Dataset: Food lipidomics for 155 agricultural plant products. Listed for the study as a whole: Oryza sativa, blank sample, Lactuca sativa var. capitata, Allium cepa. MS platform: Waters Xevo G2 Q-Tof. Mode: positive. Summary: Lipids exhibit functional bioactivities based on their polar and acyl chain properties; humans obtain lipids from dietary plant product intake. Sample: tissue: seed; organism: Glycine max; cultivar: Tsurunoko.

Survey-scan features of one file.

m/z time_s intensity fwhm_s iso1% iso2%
1055.9327 690 1.1e3 1 - -
279.1599 690 2.2e3 11 - -
171.1489 690 1.4e3 3 - -
318.1902 690 6.4e2 2 - -
421.3166 690 5.8e2 4 45 -
244.1928 690 5.7e2 1 - -
978.9324 691 2.2e3 5 - -
714.4944 691 1.2e3 3 - -
428.3696 691 7.2e2 2 - -
441.2954 691 5.9e2 4 - -
179.1077 691 5.9e2 3 - -
166.9595 691 5.7e2 3 - -
197.1162 691 5.5e2 2 - -
978.9196 691 1.7e3 1 - -
169.0878 691 8.9e2 2 - -
1004.9239 691 1.0e3 2 - -
449.3419 691 1.0e3 3 - -
211.1395 691 6.7e2 3 - -
114.0920 691 6.3e2 6 - -
400.3507 691 6.0e2 3 - -
185.1166 692 6.6e2 2 - -
111.0870 692 5.6e2 4 - -
902.8114 692 1.4e3 6 - -
894.7290 692 1.3e3 2 - -
900.8252 692 1.0e3 2 - -
183.1022 692 7.7e2 3 - -
123.0800 692 7.6e2 3 - -
450.3434 692 5.7e2 3 - -
309.2222 692 7.1e2 3 - -
872.7624 692 1.9e3 2 - -
895.7499 692 7.6e2 2 - -
193.1440 693 1.1e3 3 - -
102.0926 693 6.3e2 2 - -
894.7808 693 6.2e2 2 - -
875.8018 693 5.9e2 1 - -
399.3499 693 1.0e3 2 - -
157.0861 693 6.1e2 3 - -
712.4839 693 5.7e2 4 - -
251.1875 693 2.3e3 4 - -
188.9565 693 1.4e3 4 - -
